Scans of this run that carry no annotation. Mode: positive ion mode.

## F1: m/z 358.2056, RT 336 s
{"ms2": [[191.105, 100], [163.075, 44], [192.109, 24], [105.033, 22], [161.095, 21], [107.048, 12], [263.241, 8], [173.095, 6], [107.087, 6], [325.193, 6]]}

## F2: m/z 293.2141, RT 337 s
{"ms2": [[293.211, 100], [151.111, 64], [291.190, 23], [277.210, 20], [275.199, 16], [177.128, 12], [152.112, 11], [111.073, 7], [187.112, 7], [178.947, 7]]}

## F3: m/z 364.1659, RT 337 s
{"ms2": [[153.103, 100], [219.214, 100], [163.119, 89], [105.031, 85], [193.082, 77], [326.133, 77], [285.277, 73], [291.231, 73], [303.192, 73]]}

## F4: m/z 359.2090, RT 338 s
{"ms2": [[191.105, 100], [163.074, 52], [161.095, 22], [192.108, 15], [135.080, 9], [105.032, 9], [281.147, 7], [162.097, 5], [356.350, 4], [357.351, 4]]}

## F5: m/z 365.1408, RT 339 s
{"ms2": [[137.099, 100], [360.039, 100], [330.160, 96], [211.231, 93], [202.164, 89], [243.101, 89], [207.099, 85], [250.899, 85], [113.109, 81], [107.089, 78]]}

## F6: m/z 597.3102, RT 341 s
{"ms2": [[337.272, 100], [338.276, 25], [579.286, 18], [561.278, 18], [263.239, 17], [317.055, 13], [593.336, 12], [135.114, 11], [580.285, 11], [123.110, 10]]}

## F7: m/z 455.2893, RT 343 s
{"ms2": [[455.283, 100], [266.109, 41], [453.776, 12], [91.055, 10], [410.231, 10], [227.128, 9], [324.194, 9], [333.281, 9], [232.145, 8], [295.169, 8]]}

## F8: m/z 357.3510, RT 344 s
{"ms2": [[296.295, 100], [357.346, 61], [163.075, 60], [297.297, 38], [105.033, 12], [201.121, 11], [355.364, 10], [188.846, 7], [223.134, 7], [161.096, 7]]}

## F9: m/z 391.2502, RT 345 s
{"ms2": [[391.244, 100], [263.238, 6], [149.021, 6], [102.069, 6], [215.103, 5], [235.098, 5], [156.017, 5], [373.321, 5], [112.073, 5], [332.189, 4]]}

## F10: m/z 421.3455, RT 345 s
{"ms2": [[421.340, 100], [363.335, 28], [318.274, 12], [135.081, 11], [419.263, 10], [209.113, 9], [210.122, 9], [359.240, 9], [251.164, 8], [167.107, 7]]}

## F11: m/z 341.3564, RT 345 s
{"ms2": [[163.075, 100], [296.293, 87], [105.034, 29], [121.067, 23], [175.145, 22], [278.142, 22], [106.038, 21], [180.108, 21], [339.105, 21], [164.077, 21]]}

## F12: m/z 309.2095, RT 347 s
{"ms2": [[291.194, 100], [165.090, 39], [292.200, 26], [263.199, 25], [307.094, 24], [163.077, 20], [273.187, 18], [245.187, 16], [153.090, 16], [193.121, 14]]}

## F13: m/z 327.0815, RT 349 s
{"ms2": [[327.079, 100], [285.278, 34], [109.101, 15], [267.265, 13], [286.283, 12], [177.084, 11], [153.164, 11], [229.095, 10], [98.985, 9], [123.121, 9]]}

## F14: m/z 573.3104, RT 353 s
{"ms2": [[313.272, 100], [314.276, 21], [555.289, 15], [155.009, 13], [393.237, 8], [556.296, 8], [335.074, 7], [537.274, 6], [538.279, 5], [95.086, 5]]}

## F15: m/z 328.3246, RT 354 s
{"ms2": [[310.308, 100], [285.276, 28], [311.313, 27], [280.298, 20], [286.280, 9], [267.264, 8], [109.098, 8], [219.214, 7], [306.135, 7], [113.098, 6]]}

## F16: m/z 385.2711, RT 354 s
{"ms2": [[182.114, 100], [383.361, 65], [240.232, 64], [322.306, 52], [117.091, 42], [133.104, 41], [242.079, 39], [362.654, 38], [227.174, 35], [371.223, 35]]}

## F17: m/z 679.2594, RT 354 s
{"ms2": [[337.104, 100], [365.134, 61], [366.137, 18], [677.336, 14], [317.178, 11], [338.107, 9], [339.102, 8], [336.194, 8], [367.142, 8], [335.195, 7]]}

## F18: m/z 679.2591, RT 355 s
{"ms2": [[337.103, 100], [365.131, 70], [366.139, 28], [338.109, 22], [677.342, 17], [353.197, 14], [317.173, 8], [677.401, 7], [305.193, 6], [124.080, 6]]}

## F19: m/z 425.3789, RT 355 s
{"ms2": [[322.310, 100], [323.312, 34], [105.033, 6], [324.314, 6], [265.248, 5], [163.076, 4], [149.136, 4], [365.134, 4]]}

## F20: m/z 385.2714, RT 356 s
{"ms2": [[385.266, 100], [196.092, 39], [138.087, 16], [197.101, 14], [143.104, 7], [351.217, 6], [204.182, 6], [353.272, 6], [366.321, 5], [121.061, 5]]}

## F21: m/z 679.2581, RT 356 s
{"ms2": [[337.104, 100], [365.134, 70], [338.111, 21], [366.135, 20], [335.221, 10], [184.076, 8], [301.174, 8], [337.055, 8], [509.313, 8], [677.385, 8]]}

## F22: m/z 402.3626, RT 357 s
{"ms2": [[402.357, 100], [283.260, 63], [284.266, 26], [355.143, 15], [296.292, 11], [297.297, 6], [319.122, 6], [119.080, 6], [207.142, 6], [138.023, 6]]}

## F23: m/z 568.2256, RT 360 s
{"ms2": [[149.059, 100], [341.102, 62], [105.033, 43], [193.085, 40], [385.129, 11], [150.063, 11], [566.331, 8], [342.108, 8], [194.090, 6], [565.325, 4]]}

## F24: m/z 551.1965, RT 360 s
{"ms2": [[149.058, 100], [193.084, 51], [105.032, 19], [150.062, 14], [385.127, 13], [341.101, 7], [194.089, 7], [549.295, 5], [147.116, 4], [549.355, 4]]}

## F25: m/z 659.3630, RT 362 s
{"ms2": [[365.135, 100], [366.137, 35], [317.208, 11], [367.138, 6], [105.032, 5], [361.228, 4]]}

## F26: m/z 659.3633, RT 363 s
{"ms2": [[365.135, 100], [366.137, 31], [317.206, 11], [163.077, 5]]}

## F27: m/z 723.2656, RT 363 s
{"ms2": [[381.109, 100], [382.110, 38], [383.112, 14], [379.159, 8], [721.449, 6], [193.157, 5], [199.095, 5], [334.181, 5], [197.994, 5], [309.218, 5]]}

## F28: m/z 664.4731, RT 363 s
{"ms2": [[365.135, 100], [366.136, 33], [664.466, 30], [146.090, 11], [321.225, 10], [226.209, 10], [276.150, 10], [209.156, 9], [492.825, 9], [207.116, 9]]}

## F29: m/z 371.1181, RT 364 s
{"ms2": [[163.074, 100], [105.032, 94], [371.113, 50], [106.036, 18], [253.007, 13], [310.309, 13], [368.142, 13], [309.097, 12], [369.152, 9], [234.999, 8]]}

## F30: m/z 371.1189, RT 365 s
{"ms2": [[163.074, 100], [371.115, 94], [105.032, 56], [164.077, 19], [295.045, 17], [283.261, 13], [106.035, 8], [368.137, 8], [309.094, 8], [369.117, 7]]}

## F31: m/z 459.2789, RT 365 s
{"ms2": [[191.105, 100], [135.079, 42], [163.074, 26], [309.205, 23], [192.109, 22], [105.032, 19], [173.096, 18], [107.047, 16], [338.041, 15], [316.000, 14]]}

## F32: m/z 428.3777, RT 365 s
{"ms2": [[428.373, 100], [309.275, 42], [163.076, 12], [310.278, 10], [399.116, 10], [135.042, 7], [322.310, 6], [411.266, 6], [221.193, 6], [237.108, 6]]}

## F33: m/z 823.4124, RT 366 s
{"ms2": [[481.255, 100], [365.133, 43], [482.256, 30], [366.137, 19], [195.140, 8], [481.146, 7], [263.152, 6], [301.115, 6], [445.252, 6], [477.281, 6]]}

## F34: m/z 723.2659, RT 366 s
{"ms2": [[381.109, 100], [382.111, 18], [383.109, 11], [105.035, 4]]}

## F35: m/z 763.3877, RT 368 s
{"ms2": [[421.231, 100], [422.237, 15], [365.137, 11], [423.240, 7], [366.136, 6], [221.049, 5], [105.032, 5], [321.143, 4]]}

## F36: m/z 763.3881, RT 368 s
{"ms2": [[421.230, 100], [422.238, 19], [146.983, 15], [365.137, 15], [419.062, 13], [366.142, 12], [163.074, 10], [321.146, 10], [105.031, 9], [436.095, 9]]}

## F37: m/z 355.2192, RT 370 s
{"ms2": [[107.070, 100], [254.246, 11], [109.079, 8], [178.123, 8], [275.255, 8], [227.131, 8], [108.077, 7], [175.040, 7], [175.103, 7], [222.128, 7]]}

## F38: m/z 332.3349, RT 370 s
{"ms2": [[149.058, 100], [105.032, 40], [240.271, 29], [92.057, 21], [287.227, 21], [145.102, 19], [261.254, 19], [112.090, 18], [125.135, 18], [140.984, 18]]}

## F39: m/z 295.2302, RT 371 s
{"ms2": [[277.215, 100], [278.219, 33], [151.111, 31], [231.211, 21], [161.130, 19], [241.192, 15], [107.084, 14], [249.220, 12], [279.227, 12], [171.116, 11]]}

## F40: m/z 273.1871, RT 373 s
{"ms2": [[273.184, 100], [255.171, 35], [197.131, 20], [225.124, 19], [198.131, 11], [129.068, 11], [141.071, 10], [226.132, 9], [155.085, 9], [183.119, 9]]}

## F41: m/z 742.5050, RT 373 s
{"ms2": [[443.202, 100], [742.498, 34], [227.199, 26], [725.469, 26], [444.209, 14], [399.166, 14], [175.092, 13], [93.067, 12], [257.097, 11], [739.441, 11]]}

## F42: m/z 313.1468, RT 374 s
{"ms2": [[149.022, 100], [91.054, 39], [149.059, 30], [150.025, 15], [105.032, 7], [121.028, 7], [205.083, 7], [139.076, 6], [126.093, 6], [136.116, 5]]}

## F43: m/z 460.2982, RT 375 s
{"ms2": [[363.309, 100], [364.311, 16], [195.124, 10], [380.335, 9], [154.929, 9], [177.111, 9], [365.316, 8], [301.270, 7], [319.285, 6], [133.083, 6]]}

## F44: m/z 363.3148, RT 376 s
{"ms2": [[163.076, 100], [164.075, 48], [133.081, 40], [107.084, 35], [195.124, 31], [107.037, 29], [184.122, 25], [243.100, 24], [272.121, 24], [181.115, 23]]}

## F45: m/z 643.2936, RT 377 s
{"ms2": [[365.136, 100], [317.175, 31], [366.140, 31], [312.215, 14], [334.203, 14], [641.442, 12], [367.105, 11], [318.174, 11], [120.955, 11], [369.165, 10]]}

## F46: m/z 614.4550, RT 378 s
{"ms2": [[227.199, 100], [597.417, 65], [337.102, 43], [301.140, 21], [339.160, 17], [255.228, 13], [407.289, 13], [228.200, 12], [280.062, 11], [338.148, 11]]}

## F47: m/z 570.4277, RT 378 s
{"ms2": [[227.198, 100], [570.421, 60], [553.393, 43], [228.204, 26], [205.083, 16], [279.147, 13], [295.217, 13], [149.022, 12], [554.393, 12], [535.318, 11]]}

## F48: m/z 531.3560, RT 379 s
{"ms2": [[531.349, 100], [387.239, 18], [227.197, 13], [496.331, 13], [371.245, 12], [201.145, 10], [529.381, 10], [283.215, 8], [388.241, 8], [355.286, 8]]}

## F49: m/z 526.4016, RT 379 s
{"ms2": [[227.198, 100], [509.367, 34], [228.201, 9], [511.372, 9], [510.373, 8], [239.160, 7], [133.083, 6], [107.084, 6], [159.122, 6], [215.147, 5]]}

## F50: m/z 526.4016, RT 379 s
{"ms2": [[227.199, 100], [509.364, 32], [228.199, 20], [526.399, 18], [510.362, 12], [177.110, 10], [125.096, 8], [143.106, 8], [178.124, 7], [327.207, 7]]}

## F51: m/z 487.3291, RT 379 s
{"ms2": [[419.189, 100], [261.001, 93], [485.241, 93], [472.152, 89], [141.085, 86], [209.104, 82], [277.281, 82], [253.137, 79], [342.339, 79], [384.237, 79]]}

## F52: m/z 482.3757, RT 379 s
{"ms2": [[227.199, 100], [465.340, 40], [177.108, 13], [228.200, 10], [482.370, 10], [439.261, 6], [162.044, 6], [196.080, 6], [133.085, 6], [265.170, 6]]}

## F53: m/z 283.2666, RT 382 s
{"ms2": [[125.095, 100], [135.116, 95], [139.111, 67], [111.119, 64], [97.068, 60], [97.100, 55], [107.051, 52], [111.084, 52], [161.907, 52], [213.883, 52]]}

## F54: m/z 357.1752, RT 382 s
{"ms2": [[163.074, 100], [105.034, 32], [177.090, 23], [164.081, 9], [154.991, 9], [181.059, 9], [183.170, 9], [323.206, 8], [297.078, 8], [355.366, 8]]}

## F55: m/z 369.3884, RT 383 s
{"ms2": [[369.383, 100], [324.326, 18], [325.326, 5], [189.090, 2], [225.090, 2], [235.101, 1], [186.031, 1], [109.100, 1], [307.258, 1], [312.239, 1]]}

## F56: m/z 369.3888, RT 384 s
{"ms2": [[369.384, 100], [324.324, 14], [367.137, 4], [325.327, 3], [355.109, 3], [345.211, 2], [191.076, 2], [169.104, 1], [324.279, 1], [343.332, 1]]}

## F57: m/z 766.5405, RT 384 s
{"ms2": [[766.532, 100], [717.400, 11], [300.150, 11], [281.248, 10], [732.517, 10], [764.441, 10], [284.166, 9], [297.181, 9], [112.050, 9], [179.061, 9]]}

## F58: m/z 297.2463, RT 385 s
{"ms2": [[279.231, 100], [153.126, 86], [257.247, 58], [251.236, 34], [233.226, 33], [261.220, 32], [161.095, 25], [135.116, 22], [280.233, 18], [219.212, 17]]}

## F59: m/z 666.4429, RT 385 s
{"ms2": [[184.072, 100], [124.999, 23], [98.983, 9], [660.453, 5], [664.453, 5], [365.130, 4]]}

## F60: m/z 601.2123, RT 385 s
{"ms2": [[365.136, 100], [279.231, 71], [583.442, 67], [338.802, 53], [485.968, 53], [125.139, 51], [169.133, 51], [107.049, 49], [269.144, 49], [109.100, 47]]}

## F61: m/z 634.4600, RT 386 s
{"ms2": [[634.452, 100], [618.431, 27], [617.420, 26], [339.160, 11], [337.104, 10], [135.079, 9], [291.232, 9], [573.417, 8], [133.087, 7], [319.223, 7]]}

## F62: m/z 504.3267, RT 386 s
{"ms2": [[407.336, 100], [485.345, 41], [424.360, 36], [486.350, 26], [408.339, 25], [133.084, 18], [359.202, 18], [301.278, 16], [291.229, 14], [502.371, 13]]}

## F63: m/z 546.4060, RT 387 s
{"ms2": [[529.372, 100], [546.400, 97], [403.229, 38], [291.228, 25], [177.111, 21], [530.371, 18], [133.084, 14], [209.117, 14], [531.374, 13], [163.113, 11]]}

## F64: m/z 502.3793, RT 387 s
{"ms2": [[407.337, 100], [485.346, 76], [408.337, 53], [359.205, 41], [424.361, 36], [291.231, 35], [133.084, 33], [502.374, 29], [486.346, 29], [360.209, 18]]}

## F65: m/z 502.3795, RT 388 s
{"ms2": [[485.346, 100], [407.336, 92], [359.204, 60], [502.372, 41], [424.361, 30], [486.352, 26], [408.340, 26], [133.085, 25], [291.232, 19], [121.065, 16]]}

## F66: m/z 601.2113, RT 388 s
{"ms2": [[601.203, 100], [593.911, 10], [599.358, 10], [505.792, 9], [221.137, 9], [163.073, 8], [233.082, 8], [365.131, 7], [149.061, 6], [590.392, 6]]}

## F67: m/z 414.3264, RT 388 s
{"ms2": [[271.154, 100], [397.292, 23], [165.090, 20], [272.157, 17], [398.294, 17], [133.085, 14], [183.096, 10], [163.078, 9], [273.155, 8], [107.084, 7]]}

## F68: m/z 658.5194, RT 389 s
{"ms2": [[365.134, 100], [641.479, 69], [656.500, 30], [642.487, 29], [246.812, 27], [415.260, 24], [639.466, 24], [208.125, 23], [453.331, 23], [643.481, 23]]}

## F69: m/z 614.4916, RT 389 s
{"ms2": [[614.483, 100], [597.455, 45], [612.470, 33], [133.087, 25], [319.221, 25], [415.255, 12], [598.456, 12], [595.448, 12], [337.106, 11], [313.270, 10]]}

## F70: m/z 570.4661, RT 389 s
{"ms2": [[553.431, 100], [371.226, 54], [551.422, 41], [133.084, 37], [177.109, 35], [554.435, 33], [271.263, 30], [568.449, 29], [125.095, 28], [221.140, 26]]}

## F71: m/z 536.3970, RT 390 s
{"ms2": [[527.877, 100], [530.349, 100], [177.112, 47], [534.338, 46], [534.839, 32], [245.141, 24], [309.188, 24], [528.369, 24], [534.408, 24], [235.821, 23]]}

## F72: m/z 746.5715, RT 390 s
{"ms2": [[483.366, 100], [746.562, 57], [484.371, 47], [125.096, 18], [97.100, 15], [729.533, 13], [744.543, 11], [483.432, 10], [227.127, 10], [485.373, 9]]}

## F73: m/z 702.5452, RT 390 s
{"ms2": [[702.535, 100], [685.508, 31], [700.517, 18], [163.070, 13], [365.137, 12], [283.259, 11], [683.477, 8], [133.084, 8], [503.312, 8], [186.132, 7]]}

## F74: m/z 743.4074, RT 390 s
{"ms2": [[483.368, 100], [484.369, 51], [729.534, 10], [485.372, 9], [313.278, 8], [221.137, 6], [227.128, 6], [725.381, 6], [741.430, 6], [555.289, 5]]}

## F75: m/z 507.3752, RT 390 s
{"ms2": [[507.368, 100], [498.856, 71], [505.861, 30], [429.320, 22], [499.353, 18], [499.855, 18], [501.330, 17], [501.835, 14], [407.326, 14], [473.363, 13]]}

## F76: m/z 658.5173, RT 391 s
{"ms2": [[658.510, 100], [641.481, 26], [642.483, 22], [656.496, 20], [639.470, 9], [133.084, 9], [640.422, 8], [643.490, 8], [656.463, 7], [233.197, 7]]}

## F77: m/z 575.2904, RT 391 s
{"ms2": [[575.283, 100], [163.076, 10], [149.059, 9], [142.939, 7], [177.111, 6], [133.086, 5], [496.422, 5], [573.405, 4], [193.084, 4], [455.329, 4]]}

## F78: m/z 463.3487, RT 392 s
{"ms2": [[454.826, 100], [455.328, 60], [457.304, 29], [370.735, 25], [457.808, 23], [461.839, 21], [455.830, 16], [362.221, 14], [461.296, 13], [102.065, 13]]}

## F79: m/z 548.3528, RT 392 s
{"ms2": [[468.389, 100], [451.364, 71], [469.389, 29], [452.367, 24], [133.083, 22], [283.180, 20], [546.393, 19], [453.378, 18], [545.354, 13], [529.380, 12]]}

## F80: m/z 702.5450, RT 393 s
{"ms2": [[702.535, 100], [685.504, 15], [686.510, 10], [133.084, 7], [699.424, 7], [365.130, 7], [177.114, 6], [221.136, 6], [647.429, 5], [503.308, 5]]}

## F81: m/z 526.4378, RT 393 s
{"ms2": [[509.404, 100], [526.430, 68], [327.202, 37], [510.405, 31], [507.380, 24], [524.412, 18], [315.292, 17], [133.086, 14], [221.138, 13], [245.134, 12]]}

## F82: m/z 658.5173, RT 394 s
{"ms2": [[658.510, 100], [641.480, 31], [133.086, 8], [642.487, 8], [561.397, 6], [459.280, 6], [482.381, 6], [177.112, 5], [656.496, 5], [643.491, 4]]}

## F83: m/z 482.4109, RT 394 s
{"ms2": [[465.377, 100], [283.175, 52], [482.405, 37], [466.381, 31], [315.284, 15], [221.137, 13], [133.083, 13], [177.111, 12], [265.162, 11], [305.170, 11]]}

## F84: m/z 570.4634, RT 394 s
{"ms2": [[570.458, 100], [553.431, 75], [371.229, 38], [554.434, 37], [133.085, 25], [177.108, 19], [221.137, 13], [265.166, 12], [568.452, 12], [372.235, 10]]}

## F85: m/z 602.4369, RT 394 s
{"ms2": [[593.919, 100], [518.370, 95], [261.113, 93], [365.133, 82], [517.368, 70], [596.388, 68], [333.194, 55], [133.087, 54], [489.248, 54], [117.093, 52]]}

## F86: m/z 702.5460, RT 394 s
{"ms2": [[685.509, 100], [686.514, 89], [133.086, 60], [619.309, 56], [221.137, 50], [365.135, 47], [503.304, 43], [177.109, 41], [315.285, 41], [284.263, 40]]}

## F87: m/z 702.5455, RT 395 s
{"ms2": [[702.536, 100], [685.508, 9], [686.506, 5], [605.424, 4], [133.084, 3], [265.165, 3], [283.257, 2], [365.134, 2], [183.214, 2], [315.285, 2]]}

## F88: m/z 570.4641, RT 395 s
{"ms2": [[553.429, 100], [371.225, 31], [554.432, 24], [133.086, 19], [177.110, 13], [265.164, 12], [480.794, 10], [372.235, 10], [555.428, 9], [342.762, 9]]}

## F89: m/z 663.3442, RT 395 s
{"ms2": [[543.384, 100], [544.388, 26], [660.516, 24], [659.508, 17], [287.152, 12], [363.247, 12], [456.329, 10], [642.476, 10], [455.336, 10], [559.369, 9]]}

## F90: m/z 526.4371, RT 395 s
{"ms2": [[509.405, 100], [526.430, 98], [133.085, 48], [327.201, 46], [510.407, 35], [177.110, 31], [315.289, 19], [507.378, 17], [507.372, 15], [141.158, 13]]}

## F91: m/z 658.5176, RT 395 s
{"ms2": [[658.509, 100], [561.395, 31], [641.480, 24], [562.398, 15], [642.486, 13], [133.084, 10], [563.399, 6], [459.277, 5], [543.381, 5], [577.370, 5]]}

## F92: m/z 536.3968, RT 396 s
{"ms2": [[528.378, 100], [527.872, 77], [530.349, 64], [133.084, 44], [436.772, 34], [528.879, 26], [533.392, 23], [146.090, 21], [521.372, 20], [333.194, 14]]}

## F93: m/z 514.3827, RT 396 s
{"ms2": [[514.377, 100], [505.860, 52], [506.361, 28], [414.764, 22], [508.340, 22], [506.866, 13], [508.840, 13], [133.083, 12], [177.109, 8], [512.416, 7]]}

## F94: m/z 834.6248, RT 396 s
{"ms2": [[834.613, 100], [817.587, 13], [832.606, 8], [818.593, 8], [101.058, 7], [265.164, 5], [177.113, 4], [737.494, 4], [819.572, 4], [806.780, 3]]}

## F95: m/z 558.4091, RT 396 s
{"ms2": [[556.441, 100], [558.403, 35], [539.414, 10], [133.084, 7], [549.883, 5], [540.417, 5]]}

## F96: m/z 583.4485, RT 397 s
{"ms2": [[177.111, 100], [133.086, 64], [257.245, 52], [415.249, 42], [221.138, 39], [301.273, 39], [178.113, 27], [581.233, 23], [580.405, 18], [581.405, 17]]}

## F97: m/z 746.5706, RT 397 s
{"ms2": [[746.562, 100], [649.448, 45], [650.454, 14], [729.535, 13], [730.540, 5], [177.113, 5], [631.432, 4], [529.316, 3], [221.138, 3], [133.087, 3]]}

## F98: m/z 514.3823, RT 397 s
{"ms2": [[512.414, 100], [514.375, 45], [505.862, 32], [495.387, 27], [506.363, 15], [496.393, 11], [506.866, 8], [508.344, 8], [133.084, 6], [327.204, 5]]}

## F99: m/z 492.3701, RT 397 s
{"ms2": [[483.849, 100], [484.352, 57], [486.329, 39], [392.748, 29], [484.851, 22], [486.828, 22], [133.084, 19], [393.243, 13], [395.722, 12], [333.187, 10]]}

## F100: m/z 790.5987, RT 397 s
{"ms2": [[790.587, 100], [693.476, 36], [694.480, 35], [773.559, 16], [695.482, 5], [774.557, 5], [675.450, 5], [133.084, 3], [783.497, 3], [146.093, 3]]}

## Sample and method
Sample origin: Homo sapiens
Mass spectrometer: maXis
Run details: material: skin swab
Data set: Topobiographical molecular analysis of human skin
